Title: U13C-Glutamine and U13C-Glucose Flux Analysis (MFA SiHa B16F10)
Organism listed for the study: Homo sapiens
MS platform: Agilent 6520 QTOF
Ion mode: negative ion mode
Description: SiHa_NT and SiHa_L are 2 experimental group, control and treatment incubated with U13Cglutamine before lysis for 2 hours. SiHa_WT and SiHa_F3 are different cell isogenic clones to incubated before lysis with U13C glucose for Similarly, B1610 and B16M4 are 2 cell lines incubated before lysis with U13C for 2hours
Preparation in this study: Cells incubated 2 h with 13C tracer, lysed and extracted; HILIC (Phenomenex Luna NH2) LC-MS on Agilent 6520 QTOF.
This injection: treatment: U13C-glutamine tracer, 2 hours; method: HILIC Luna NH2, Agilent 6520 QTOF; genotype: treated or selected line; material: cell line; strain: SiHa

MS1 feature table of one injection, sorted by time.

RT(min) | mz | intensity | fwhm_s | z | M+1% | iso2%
19.14 | 252.869 | 1.0e3 | 7 | - | - | -
19.15 | 270.932 | 2.9e3 | 103 | - | - | -
19.15 | 350.854 | 1.2e3 | 14 | - | - | -
19.15 | 578.991 | 1.2e3 | 31 | - | - | -
19.17 | 128.036 | 2.2e3 | 22 | - | - | -
19.17 | 128.069 | 1.0e3 | 15 | - | - | -
19.19 | 211.012 | 1.4e3 | 8 | - | - | -
19.19 | 657.965 | 1.2e3 | 25 | - | - | -
19.20 | 211.516 | 2.6e3 | 22 | - | - | -
19.20 | 447.275 | 1.8e3 | 266 | - | - | -
19.20 | 324.076 | 1.6e3 | 21 | - | - | -
19.20 | 211.076 | 1.2e3 | 35 | - | - | -
19.22 | 459.308 | 1.4e3 | 25 | - | - | -
19.22 | 760.769 | 1.3e3 | 40 | - | - | -
19.24 | 146.044 | 1.6e3 | 19 | - | - | -
19.24 | 285.096 | 1.6e3 | 26 | - | - | -
19.25 | 390.251 | 1.1e3 | 70 | - | - | -
19.25 | 465.283 | 1.1e3 | 67 | - | - | -
19.27 | 212.912 | 3.0e3 | 217 | - | - | -
19.27 | 276.930 | 1.3e3 | 16 | - | - | -
19.27 | 289.063 | 1.1e3 | 11 | - | - | -
19.29 | 340.901 | 9.6e2 | 7 | - | - | -
19.30 | 419.088 | 2.2e3 | 29 | - | - | -
19.30 | 459.312 | 1.3e3 | 11 | - | - | -
19.30 | 330.994 | 1.1e3 | 16 | - | - | -
19.30 | 404.237 | 1.1e3 | 20 | - | - | -
19.32 | 176.928 | 1.8e3 | 57 | - | - | -
19.34 | 248.872 | 1.3e3 | 6 | - | - | -
19.34 | 193.055 | 1.3e3 | 64 | - | - | -
19.34 | 265.008 | 1.1e3 | 13 | - | - | -
19.34 | 368.804 | 1.1e3 | 30 | - | - | -
19.35 | 208.071 | 1.6e3 | 337 | - | - | -
19.35 | 358.882 | 1.2e3 | 10 | - | - | -
19.35 | 361.190 | 1.0e3 | 86 | - | - | -
19.39 | 230.530 | 1.1e3 | 15 | - | - | -
19.40 | 338.981 | 2.8e3 | 9 | - | - | -
19.40 | 233.039 | 1.7e3 | 9 | - | - | -
19.40 | 177.033 | 1.5e3 | 10 | - | - | -
19.42 | 338.986 | 2.9e3 | 15 | - | - | -
19.42 | 248.870 | 1.4e3 | 22 | - | - | -
19.42 | 295.889 | 1.3e3 | 81 | - | - | -
19.42 | 478.839 | 1.3e3 | 21 | - | - | -
19.44 | 700.793 | 1.4e3 | 9 | - | - | -
19.44 | 459.308 | 1.4e3 | 131 | - | - | -
19.44 | 362.901 | 1.2e3 | 26 | - | - | -
19.45 | 120.036 | 1.9e3 | 11 | - | - | -
19.45 | 691.975 | 1.2e3 | 27 | - | - | -
19.47 | 276.883 | 1.6e3 | 8 | - | - | -
19.47 | 196.994 | 1.5e3 | 29 | - | - | -
19.47 | 400.861 | 1.4e3 | 44 | - | - | -
19.47 | 361.193 | 9.7e2 | 11 | - | - | -
19.49 | 433.294 | 2.6e3 | 91 | - | - | -
19.50 | 272.091 | 1.7e3 | 91 | - | - | -
19.50 | 595.798 | 1.5e3 | 16 | - | - | -
19.50 | 249.015 | 1.3e3 | 22 | - | - | -
19.52 | 340.895 | 1.2e3 | 17 | - | - | -
19.52 | 289.056 | 1.0e3 | 19 | - | - | -
19.52 | 438.888 | 1.0e3 | 11 | - | - | -
19.52 | 437.971 | 9.6e2 | 103 | - | - | -
19.54 | 364.891 | 1.0e3 | 54 | - | - | -
19.55 | 192.068 | 1.4e3 | 8 | - | - | -
19.55 | 175.957 | 1.2e3 | 68 | - | - | -
19.55 | 195.911 | 1.2e3 | 12 | - | - | -
19.55 | 521.848 | 1.1e3 | 13 | - | - | -
19.57 | 516.802 | 1.5e3 | 13 | - | - | -
19.57 | 551.813 | 1.4e3 | 40 | - | - | -
19.57 | 314.890 | 1.1e3 | 6 | - | - | -
19.57 | 404.231 | 9.8e2 | 18 | - | - | -
19.59 | 345.017 | 1.1e3 | 32 | - | - | -
19.59 | 519.994 | 1.1e3 | 10 | - | - | -
19.60 | 192.070 | 1.3e3 | 35 | - | - | -
19.60 | 406.247 | 1.2e3 | 159 | - | - | -
19.60 | 211.913 | 1.1e3 | 10 | - | - | -
19.60 | 350.913 | 1.1e3 | 25 | - | - | -
19.60 | 390.964 | 9.7e2 | 65 | - | - | -
19.62 | 248.973 | 2.2e3 | 101 | - | - | -
19.62 | 177.036 | 1.9e3 | 27 | - | - | -
19.62 | 461.290 | 1.4e3 | 42 | 1 | 41 | -
19.64 | 285.096 | 1.4e3 | 73 | - | - | -
19.64 | 330.996 | 1.1e3 | 25 | - | - | -
19.64 | 479.972 | 1.0e3 | 11 | - | - | -
19.64 | 450.291 | 1.0e3 | 11 | - | - | -
19.64 | 494.939 | 9.9e2 | 57 | - | - | -
19.65 | 265.006 | 1.3e3 | 41 | - | - | -
19.65 | 519.987 | 1.2e3 | 24 | - | - | -
19.67 | 317.893 | 1.9e3 | 31 | - | - | -
19.67 | 295.892 | 1.2e3 | 9 | - | - | -
19.67 | 235.111 | 1.2e3 | 34 | - | - | -
19.69 | 177.038 | 1.6e3 | 6 | - | - | -
19.69 | 630.791 | 1.0e3 | 58 | - | - | -
19.69 | 404.235 | 1.0e3 | 12 | - | - | -
19.70 | 330.848 | 2.1e3 | 42 | - | - | -
19.70 | 288.910 | 1.5e3 | 22 | - | - | -
19.70 | 176.894 | 1.4e3 | 18 | - | - | -
19.70 | 116.928 | 1.2e3 | 72 | - | - | -
19.70 | 211.917 | 1.1e3 | 28 | - | - | -
19.72 | 314.890 | 1.2e3 | 7 | - | - | -
19.74 | 264.006 | 1.9e3 | 32 | - | - | -
19.74 | 272.930 | 1.4e3 | 14 | - | - | -
19.74 | 438.894 | 1.1e3 | 21 | - | - | -
19.75 | 195.906 | 1.1e3 | 11 | - | - | -
19.75 | 443.870 | 1.0e3 | 18 | - | - | -
19.77 | 276.880 | 2.2e3 | 127 | - | - | -
19.77 | 285.049 | 1.9e3 | 95 | - | - | -
19.77 | 404.233 | 1.1e3 | 109 | - | - | -
19.79 | 295.889 | 1.5e3 | 42 | - | - | -
19.79 | 340.894 | 1.4e3 | 9 | - | - | -
19.79 | 597.817 | 1.3e3 | 41 | - | - | -
19.80 | 371.538 | 2.8e3 | 21 | - | - | -
19.80 | 211.075 | 1.2e3 | 14 | - | - | -
19.80 | 538.804 | 9.6e2 | 44 | - | - | -
19.82 | 358.882 | 1.3e3 | 20 | - | - | -
19.82 | 475.301 | 1.2e3 | 9 | - | - | -
19.82 | 382.548 | 1.1e3 | 43 | - | - | -
19.84 | 449.289 | 2.3e3 | 310 | - | - | -
19.84 | 691.975 | 1.6e3 | 11 | - | - | -
19.84 | 475.033 | 1.1e3 | 9 | - | - | -
19.84 | 261.127 | 9.7e2 | 69 | - | - | -
19.84 | 1030.012 | 9.7e2 | 6 | - | - | -
19.85 | 374.856 | 2.0e3 | 43 | - | - | -
19.85 | 235.113 | 1.1e3 | 11 | - | - | -
19.85 | 417.873 | 1.0e3 | 70 | - | - | -
19.85 | 562.841 | 1.0e3 | 15 | - | - | -
19.85 | 736.769 | 9.8e2 | 57 | - | - | -
19.85 | 235.922 | 9.7e2 | 42 | - | - | -
19.87 | 492.801 | 1.2e3 | 64 | - | - | -
19.87 | 332.887 | 1.2e3 | 4 | - | - | -
19.87 | 576.822 | 1.0e3 | 28 | - | - | -
19.89 | 459.311 | 1.1e3 | 7 | - | - | -
19.90 | 551.812 | 1.3e3 | 9 | - | - | -
19.90 | 293.045 | 1.0e3 | 20 | - | - | -
19.92 | 595.808 | 1.9e3 | 15 | - | - | -
19.92 | 248.871 | 1.2e3 | 9 | - | - | -
19.92 | 408.826 | 1.2e3 | 7 | - | - | -
19.94 | 416.272 | 1.6e3 | 7 | - | - | -
19.95 | 372.968 | 1.2e3 | 51 | - | - | -
19.95 | 593.782 | 1.0e3 | 38 | - | - | -
19.95 | 641.785 | 9.9e2 | 54 | - | - | -
19.97 | 270.930 | 2.9e3 | 7 | - | - | -
19.97 | 461.294 | 1.4e3 | 7 | - | - | -
19.97 | 157.124 | 1.2e3 | 112 | - | - | -
19.97 | 473.291 | 1.1e3 | 55 | - | - | -
19.97 | 561.824 | 1.1e3 | 12 | - | - | -
19.97 | 630.797 | 1.0e3 | 52 | - | - | -
19.99 | 434.971 | 1.7e3 | 265 | - | - | -
19.99 | 191.022 | 1.3e3 | 29 | - | - | -
19.99 | 355.855 | 1.0e3 | 13 | - | - | -
20.00 | 254.909 | 1.6e3 | 7 | - | - | -
20.00 | 176.929 | 1.6e3 | 7 | - | - | -
20.00 | 543.849 | 1.0e3 | 53 | - | - | -
20.02 | 340.898 | 1.5e3 | 12 | - | - | -
20.02 | 254.958 | 1.4e3 | 84 | - | - | -
20.02 | 255.233 | 1.4e3 | 62 | - | - | -
20.02 | 684.789 | 1.2e3 | 42 | - | - | -
20.02 | 356.849 | 1.2e3 | 45 | - | - | -
20.02 | 350.914 | 1.1e3 | 10 | - | - | -
20.04 | 174.062 | 2.3e3 | 12 | - | - | -
20.04 | 554.817 | 2.0e3 | 63 | - | - | -
20.04 | 168.964 | 1.5e3 | 68 | - | - | -
20.04 | 742.752 | 1.2e3 | 19 | - | - | -
20.04 | 521.852 | 1.2e3 | 10 | - | - | -
20.04 | 235.111 | 1.2e3 | 25 | - | - | -
20.04 | 272.937 | 1.1e3 | 5 | - | - | -
20.05 | 516.824 | 1.5e3 | 13 | - | - | -
20.05 | 311.095 | 1.4e3 | 12 | - | - | -
20.05 | 422.862 | 1.4e3 | 43 | - | - | -
20.05 | 273.011 | 1.0e3 | 30 | - | - | -
20.07 | 248.870 | 1.3e3 | 23 | - | - | -
20.07 | 448.268 | 1.0e3 | 36 | - | - | -
20.09 | 272.088 | 1.4e3 | 9 | - | - | -
20.09 | 550.767 | 1.3e3 | 123 | - | - | -
20.09 | 255.231 | 1.0e3 | 11 | - | - | -
20.09 | 293.044 | 1.0e3 | 10 | - | - | -
20.10 | 254.906 | 1.8e3 | 140 | - | - | -
20.10 | 362.899 | 1.4e3 | 30 | - | - | -
20.10 | 551.817 | 1.3e3 | 57 | - | - | -
20.10 | 271.881 | 1.2e3 | 36 | - | - | -
20.10 | 308.836 | 9.6e2 | 12 | - | - | -
20.12 | 449.105 | 1.6e3 | 17 | - | - | -
20.14 | 317.891 | 2.0e3 | 25 | - | - | -
20.14 | 443.868 | 1.1e3 | 18 | - | - | -
20.14 | 330.994 | 9.7e2 | 8 | - | - | -
20.15 | 195.909 | 1.6e3 | 19 | - | - | -
20.15 | 177.037 | 1.5e3 | 16 | - | - | -
20.15 | 438.892 | 1.2e3 | 7 | - | - | -
20.17 | 295.890 | 1.6e3 | 18 | - | - | -
20.17 | 475.301 | 1.4e3 | 9 | - | - | -
20.17 | 211.078 | 1.1e3 | 13 | - | - | -
20.19 | 308.078 | 1.9e3 | 38 | - | - | -
20.19 | 416.270 | 1.8e3 | 132 | - | - | -
20.19 | 410.564 | 1.3e3 | 23 | - | - | -
20.19 | 538.802 | 1.2e3 | 30 | - | - | -
20.19 | 196.992 | 1.1e3 | 14 | - | - | -
20.19 | 576.823 | 1.1e3 | 10 | - | - | -
20.20 | 304.170 | 1.2e3 | 126 | - | - | -
20.20 | 249.019 | 1.0e3 | 12 | - | - | -
20.22 | 538.808 | 1.0e3 | 15 | - | - | -
20.24 | 735.770 | 1.6e3 | 47 | - | - | -
20.24 | 350.858 | 1.3e3 | 85 | - | - | -
20.24 | 330.999 | 1.2e3 | 23 | - | - | -
20.24 | 450.289 | 1.1e3 | 38 | - | - | -
20.25 | 193.059 | 1.4e3 | 4 | - | - | -
20.25 | 116.931 | 1.2e3 | 12 | - | - | -
20.27 | 356.995 | 2.3e3 | 301 | - | - | -
20.27 | 595.812 | 2.1e3 | 11 | - | - | -
20.27 | 362.898 | 1.8e3 | 16 | - | - | -
20.27 | 271.096 | 1.6e3 | 14 | - | - | -
20.27 | 318.149 | 1.0e3 | 75 | - | - | -
20.29 | 491.802 | 1.3e3 | 138 | - | - | -
20.29 | 350.909 | 1.1e3 | 16 | - | - | -
20.30 | 320.887 | 1.5e3 | 71 | - | - | -
20.30 | 196.996 | 1.2e3 | 9 | - | - | -
20.30 | 296.883 | 1.1e3 | 56 | - | - | -
20.30 | 293.046 | 9.8e2 | 6 | - | - | -
20.30 | 332.874 | 9.7e2 | 9 | - | - | -
20.32 | 176.928 | 2.0e3 | 10 | - | - | -
20.32 | 561.817 | 1.5e3 | 29 | - | - | -
20.34 | 211.915 | 1.0e3 | 11 | - | - | -
20.35 | 275.881 | 2.3e3 | 95 | - | - | -
20.35 | 516.832 | 1.7e3 | 38 | - | - | -
20.35 | 345.014 | 1.2e3 | 143 | - | - | -
20.35 | 235.923 | 1.1e3 | 14 | - | - | -
20.37 | 317.893 | 1.9e3 | 27 | - | - | -
20.37 | 543.854 | 1.5e3 | 20 | - | - | -
20.37 | 265.005 | 1.4e3 | 55 | - | - | -
20.37 | 271.100 | 1.3e3 | 9 | - | - | -
20.37 | 698.769 | 9.6e2 | 22 | - | - | -
20.39 | 374.856 | 1.8e3 | 38 | - | - | -
20.39 | 503.959 | 1.7e3 | 15 | - | - | -
20.39 | 358.878 | 1.4e3 | 66 | - | - | -
20.39 | 408.824 | 1.2e3 | 27 | - | - | -
20.39 | 614.785 | 9.9e2 | 13 | - | - | -
20.39 | 360.931 | 9.7e2 | 25 | - | - | -
20.40 | 726.791 | 1.3e3 | 19 | - | - | -
20.40 | 177.032 | 1.3e3 | 10 | - | - | -
20.42 | 544.847 | 2.2e3 | 55 | - | - | -
20.42 | 641.783 | 1.0e3 | 34 | - | - | -
20.42 | 837.746 | 9.8e2 | 65 | - | - | -
20.44 | 562.839 | 1.8e3 | 24 | - | - | -
20.44 | 348.859 | 1.4e3 | 51 | - | - | -
20.44 | 191.020 | 1.2e3 | 32 | - | - | -
20.44 | 175.955 | 1.1e3 | 7 | - | - | -
20.44 | 503.838 | 1.0e3 | 51 | - | - | -
20.45 | 541.940 | 1.8e3 | 27 | - | - | -
20.45 | 271.879 | 1.4e3 | 11 | - | - | -
20.45 | 674.798 | 1.1e3 | 5 | - | - | -
20.47 | 192.070 | 1.3e3 | 57 | - | - | -
20.47 | 188.904 | 1.0e3 | 16 | - | - | -
20.49 | 523.928 | 1.4e3 | 25 | - | - | -
20.49 | 432.263 | 1.2e3 | 58 | - | - | -
20.50 | 983.002 | 3.1e3 | 6 | - | - | -
20.50 | 880.019 | 2.9e3 | 6 | - | - | -
20.50 | 691.974 | 1.8e3 | 6 | - | - | -
20.50 | 314.892 | 1.3e3 | 17 | - | - | -
20.50 | 997.014 | 1.1e3 | 15 | - | - | -
20.52 | 543.850 | 1.8e3 | 7 | - | - | -
20.52 | 193.055 | 1.7e3 | 67 | - | - | -
20.52 | 521.918 | 1.6e3 | 29 | - | - | -
20.52 | 525.926 | 1.5e3 | 9 | - | - | -
20.52 | 358.881 | 1.2e3 | 21 | - | - | -
20.52 | 330.994 | 1.1e3 | 24 | - | - | -
20.54 | 235.110 | 1.0e3 | 31 | - | - | -
20.55 | 422.866 | 1.6e3 | 9 | - | - | -
20.55 | 560.932 | 1.4e3 | 25 | - | - | -
20.55 | 271.881 | 1.3e3 | 21 | - | - | -
20.55 | 462.967 | 1.1e3 | 9 | - | - | -
20.55 | 659.798 | 9.7e2 | 16 | - | - | -
20.57 | 424.977 | 2.5e3 | 23 | - | - | -
20.57 | 295.889 | 1.7e3 | 90 | - | - | -
20.57 | 526.923 | 1.7e3 | 21 | - | - | -
20.57 | 195.907 | 1.4e3 | 47 | - | - | -
20.57 | 372.964 | 1.4e3 | 21 | - | - | -
20.57 | 461.287 | 1.2e3 | 17 | - | - | -
20.59 | 558.866 | 1.4e3 | 19 | - | - | -
20.59 | 462.961 | 1.1e3 | 20 | - | - | -
20.60 | 595.816 | 2.2e3 | 36 | - | - | -
20.60 | 638.909 | 2.2e3 | 22 | - | - | -
20.60 | 522.914 | 1.8e3 | 8 | - | - | -
20.60 | 564.908 | 1.5e3 | 14 | - | - | -
20.62 | 444.954 | 2.0e3 | 40 | - | - | -
20.62 | 384.984 | 1.4e3 | 23 | - | - | -
20.62 | 558.943 | 1.3e3 | 22 | - | - | -
20.62 | 438.883 | 1.2e3 | 8 | - | - | -
20.62 | 443.874 | 1.1e3 | 8 | - | - | -
20.62 | 291.101 | 1.0e3 | 14 | - | - | -
20.64 | 406.005 | 1.7e3 | 22 | - | - | -
20.64 | 404.996 | 1.3e3 | 27 | - | - | -
20.64 | 271.096 | 1.2e3 | 40 | - | - | -
20.64 | 417.874 | 1.1e3 | 47 | - | - | -
20.65 | 270.936 | 2.2e3 | 9 | - | - | -
20.65 | 562.847 | 2.1e3 | 30 | - | - | -
20.67 | 567.945 | 1.2e3 | 7 | - | - | -
20.67 | 492.800 | 1.2e3 | 37 | - | - | -
20.67 | 503.839 | 1.1e3 | 11 | - | - | -
20.69 | 361.904 | 1.2e3 | 17 | - | - | -
20.69 | 787.761 | 9.6e2 | 12 | - | - | -
20.70 | 78.960 | 2.3e3 | 23 | - | - | -
20.70 | 252.924 | 1.9e3 | 48 | - | - | -
20.70 | 198.957 | 1.3e3 | 5 | - | - | -
20.70 | 503.836 | 1.2e3 | 26 | - | - | -
20.70 | 606.813 | 1.1e3 | 33 | - | - | -
20.72 | 254.958 | 1.3e3 | 45 | - | - | -
20.72 | 538.945 | 1.3e3 | 175 | 1 | 52 | -
20.72 | 265.001 | 1.2e3 | 7 | - | - | -
20.72 | 727.798 | 1.1e3 | 40 | - | - | -
20.72 | 563.855 | 1.1e3 | 9 | - | - | -
20.72 | 687.936 | 1.0e3 | 19 | - | - | -
20.72 | 866.740 | 1.0e3 | 12 | - | - | -
20.72 | 546.845 | 1.0e3 | 31 | - | - | -
20.74 | 545.942 | 2.7e3 | 24 | - | - | -
20.74 | 581.898 | 2.5e3 | 16 | - | - | -
20.74 | 264.010 | 1.5e3 | 7 | - | - | -
20.74 | 567.949 | 1.4e3 | 26 | - | - | -
20.74 | 463.978 | 1.2e3 | 27 | - | - | -
20.75 | 603.817 | 1.6e3 | 54 | - | - | -
20.75 | 491.808 | 1.2e3 | 9 | - | - | -
20.75 | 308.075 | 1.0e3 | 5 | - | - | -
20.77 | 587.936 | 2.4e3 | 27 | - | - | -
20.77 | 428.024 | 1.4e3 | 20 | - | - | -
20.77 | 314.889 | 1.4e3 | 26 | - | - | -
20.77 | 475.308 | 1.3e3 | 7 | - | - | -
20.79 | 408.012 | 2.3e3 | 24 | - | - | -
20.79 | 350.862 | 1.3e3 | 6 | - | - | -
20.79 | 235.919 | 1.0e3 | 30 | - | - | -
20.80 | 260.921 | 3.1e3 | 16 | - | - | -
20.80 | 603.909 | 2.8e3 | 24 | - | - | -
20.80 | 643.929 | 2.4e3 | 24 | 1 | 35 | 22
20.80 | 581.968 | 1.5e3 | 20 | - | - | -
20.80 | 382.903 | 1.4e3 | 41 | - | - | -
20.80 | 448.995 | 1.2e3 | 40 | - | - | -
20.80 | 625.916 | 1.2e3 | 24 | - | - | -
20.82 | 346.055 | 2.0e3 | 24 | - | - | -
20.82 | 330.899 | 1.9e3 | 17 | - | - | -
20.82 | 254.909 | 1.4e3 | 7 | - | - | -
20.84 | 176.932 | 2.1e3 | 12 | - | - | -
20.84 | 330.998 | 1.1e3 | 23 | - | - | -
20.85 | 566.952 | 2.5e3 | 24 | - | - | -
20.85 | 276.879 | 2.0e3 | 38 | - | - | -
20.85 | 177.033 | 1.2e3 | 10 | - | - | -
20.85 | 273.881 | 9.6e2 | 16 | - | - | -
20.87 | 699.802 | 2.8e3 | 55 | - | - | -
20.87 | 484.881 | 2.0e3 | 131 | - | - | -
20.87 | 581.893 | 1.9e3 | 11 | - | - | -
20.87 | 198.954 | 1.3e3 | 15 | - | - | -
20.89 | 516.831 | 1.3e3 | 5 | - | - | -
20.90 | 255.233 | 2.4e3 | 7 | - | - | -
20.90 | 176.929 | 2.3e3 | 13 | - | - | -
20.90 | 561.832 | 1.8e3 | 37 | - | - | -
20.90 | 473.289 | 1.1e3 | 23 | - | - | -
20.90 | 550.764 | 1.0e3 | 14 | - | - | -
20.92 | 141.017 | 1.5e3 | 5 | - | - | -
20.92 | 620.822 | 1.1e3 | 13 | - | - | -
20.92 | 296.882 | 1.1e3 | 32 | - | - | -
20.92 | 313.901 | 1.0e3 | 68 | - | - | -
20.92 | 504.835 | 1.0e3 | 38 | - | - | -
20.94 | 438.888 | 1.5e3 | 55 | - | - | -
20.94 | 308.077 | 1.4e3 | 65 | - | - | -
20.95 | 196.993 | 1.6e3 | 48 | - | - | -
20.95 | 606.808 | 9.6e2 | 44 | - | - | -
20.97 | 275.107 | 1.3e3 | 68 | - | - | -
20.97 | 311.094 | 1.1e3 | 11 | - | - | -
20.99 | 478.838 | 1.9e3 | 107 | - | - | -
20.99 | 276.928 | 1.8e3 | 73 | - | - | -
20.99 | 272.089 | 1.2e3 | 42 | - | - | -
20.99 | 98.953 | 1.0e3 | 144 | - | - | -
20.99 | 408.825 | 1.0e3 | 29 | - | - | -
21.00 | 350.858 | 1.5e3 | 59 | - | - | -
21.00 | 475.301 | 1.1e3 | 15 | - | - | -
21.00 | 461.286 | 1.1e3 | 9 | - | - | -
21.02 | 286.913 | 1.1e3 | 7 | - | - | -
21.02 | 641.787 | 1.0e3 | 27 | - | - | -
21.04 | 265.005 | 1.0e3 | 10 | - | - | -
21.05 | 561.824 | 1.8e3 | 16 | - | - | -
21.05 | 198.957 | 1.5e3 | 10 | - | - | -
21.05 | 447.275 | 1.3e3 | 98 | - | - | -
21.05 | 330.993 | 1.1e3 | 17 | - | - | -
21.05 | 563.840 | 1.0e3 | 6 | - | - | -
21.07 | 582.813 | 1.2e3 | 32 | - | - | -
21.07 | 777.773 | 1.1e3 | 25 | - | - | -
21.09 | 443.869 | 1.5e3 | 87 | - | - | -
21.10 | 286.911 | 1.2e3 | 17 | - | - | -
21.10 | 372.960 | 1.1e3 | 11 | - | - | -
21.10 | 376.854 | 1.0e3 | 17 | - | - | -
21.12 | 270.932 | 2.3e3 | 14 | - | - | -
21.12 | 192.068 | 1.6e3 | 26 | - | - | -
21.14 | 595.806 | 1.9e3 | 7 | - | - | -
21.14 | 372.966 | 1.3e3 | 51 | - | - | -
21.14 | 235.111 | 1.0e3 | 28 | - | - | -
21.14 | 271.879 | 1.0e3 | 23 | - | - | -
21.15 | 983.002 | 2.9e3 | 4 | - | - | -
21.15 | 691.976 | 2.3e3 | 5 | - | - | -
21.15 | 362.898 | 1.9e3 | 57 | - | - | -
21.15 | 1030.014 | 1.6e3 | 7 | - | - | -
21.15 | 141.017 | 1.3e3 | 38 | - | - | -
21.15 | 551.821 | 1.3e3 | 10 | - | - | -
21.15 | 630.793 | 1.2e3 | 33 | - | - | -
21.15 | 311.090 | 1.1e3 | 64 | - | - | -
21.17 | 461.291 | 1.0e3 | 74 | - | - | -
21.17 | 261.126 | 9.9e2 | 15 | - | - | -
21.19 | 620.815 | 1.0e3 | 8 | - | - | -
